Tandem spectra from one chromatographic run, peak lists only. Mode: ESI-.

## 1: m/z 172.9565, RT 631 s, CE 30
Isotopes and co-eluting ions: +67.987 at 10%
154.9459:999 172.9566:207

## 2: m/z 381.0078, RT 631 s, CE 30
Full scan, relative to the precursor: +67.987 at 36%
217.0020:999 174.9914:145 217.0381:50

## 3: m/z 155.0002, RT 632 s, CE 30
72.9916:999 73.0275:111 150.4619:67 71.8457:53

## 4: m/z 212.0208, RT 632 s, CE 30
148.1116:999 146.0959:446 141.0000:336 92.0490:317 156.0109:253 136.0422:230 134.0262:64

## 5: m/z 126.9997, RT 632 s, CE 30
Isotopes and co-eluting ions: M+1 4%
119.2555:999 116.0566:833 122.4919:796

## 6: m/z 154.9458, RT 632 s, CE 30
154.9459:999 72.9915:202 73.0279:29

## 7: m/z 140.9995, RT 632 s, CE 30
105.0132:999 70.9168:873 108.9508:823 135.1842:802

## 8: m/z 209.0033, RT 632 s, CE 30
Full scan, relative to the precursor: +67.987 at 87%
126.9997:999 141.0157:219 191.0555:51 84.9893:42

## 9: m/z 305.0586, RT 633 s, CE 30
141.0154:999 141.0507:47

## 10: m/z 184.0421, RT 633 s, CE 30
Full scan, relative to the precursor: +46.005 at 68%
184.0421:999 166.0316:93 76.9687:55 94.9789:41 182.0267:26 166.0857:8 76.9728:7 117.1008:7 87.9586:6

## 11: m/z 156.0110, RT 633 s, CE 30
156.0110:999 92.0490:476 79.9794:34 78.9718:32

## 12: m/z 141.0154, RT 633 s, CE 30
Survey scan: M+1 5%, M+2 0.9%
119.9316:999 107.9793:974 104.1390:919 123.8972:881 80.0764:879 128.9334:874 130.9997:873 82.9916:860 131.1396:859 97.1031:851 132.9272:832 111.0489:814 90.9708:810 73.0683:783

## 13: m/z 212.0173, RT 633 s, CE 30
148.1117:999 146.0959:526 141.0000:349 92.0490:327 136.0421:253 156.0109:237

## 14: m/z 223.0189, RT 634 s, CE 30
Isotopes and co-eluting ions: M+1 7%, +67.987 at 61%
141.0153:999 99.0049:52

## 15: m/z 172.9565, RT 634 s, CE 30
154.9458:999 172.9564:202

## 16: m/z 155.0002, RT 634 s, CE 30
72.9915:999 73.0277:133 113.0592:57

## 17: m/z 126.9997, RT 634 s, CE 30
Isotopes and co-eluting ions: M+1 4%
124.9560:999 111.7139:922

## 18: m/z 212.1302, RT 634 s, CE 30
148.1116:999 146.0960:493 92.0490:354 141.0001:326 136.0422:237 156.0110:206 134.0265:55

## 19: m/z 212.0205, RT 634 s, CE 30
148.1117:999 146.0959:444 141.0000:366 92.0490:276 136.0421:275 156.0109:221 134.0263:57

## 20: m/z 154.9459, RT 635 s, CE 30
154.9458:999 72.9915:251 73.0278:30 96.1280:13

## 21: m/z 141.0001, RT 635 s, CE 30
99.7739:999 86.3728:944 96.3624:911 134.0534:879 82.6402:849

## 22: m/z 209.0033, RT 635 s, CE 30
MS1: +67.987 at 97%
126.9997:999 141.0158:264 166.9828:44

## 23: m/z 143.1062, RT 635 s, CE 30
143.1067:999 110.0625:174

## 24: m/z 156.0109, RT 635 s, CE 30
156.0109:999 92.0490:480

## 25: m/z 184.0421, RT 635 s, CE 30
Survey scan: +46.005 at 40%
184.0421:999 166.0312:101 76.9684:55 94.9788:27 182.0265:14 80.8692:7

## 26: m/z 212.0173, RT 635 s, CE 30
148.1116:999 146.0958:501 140.9999:353 92.0490:344 136.0419:248 156.0106:223 212.0142:71 134.0266:62

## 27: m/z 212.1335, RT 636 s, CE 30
148.1116:999 146.0959:496 92.0490:318 140.9998:317 156.0109:244 136.0421:225 212.1312:62 134.0266:56 93.0330:50

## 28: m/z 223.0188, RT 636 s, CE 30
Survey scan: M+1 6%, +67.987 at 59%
141.0153:999 99.0048:51

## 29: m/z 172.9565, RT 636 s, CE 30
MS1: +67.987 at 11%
154.9458:999 172.9565:189

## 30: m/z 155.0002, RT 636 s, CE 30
72.9916:999 73.0276:75 95.0483:74 81.9054:53

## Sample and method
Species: Homo sapiens
Mass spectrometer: Thermo Q Exactive Plus Orbitrap
Time: time point 10
Material: jejunum lumen supernatant
Method: CSH, negative mode
Run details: factor: Time point 10
Project: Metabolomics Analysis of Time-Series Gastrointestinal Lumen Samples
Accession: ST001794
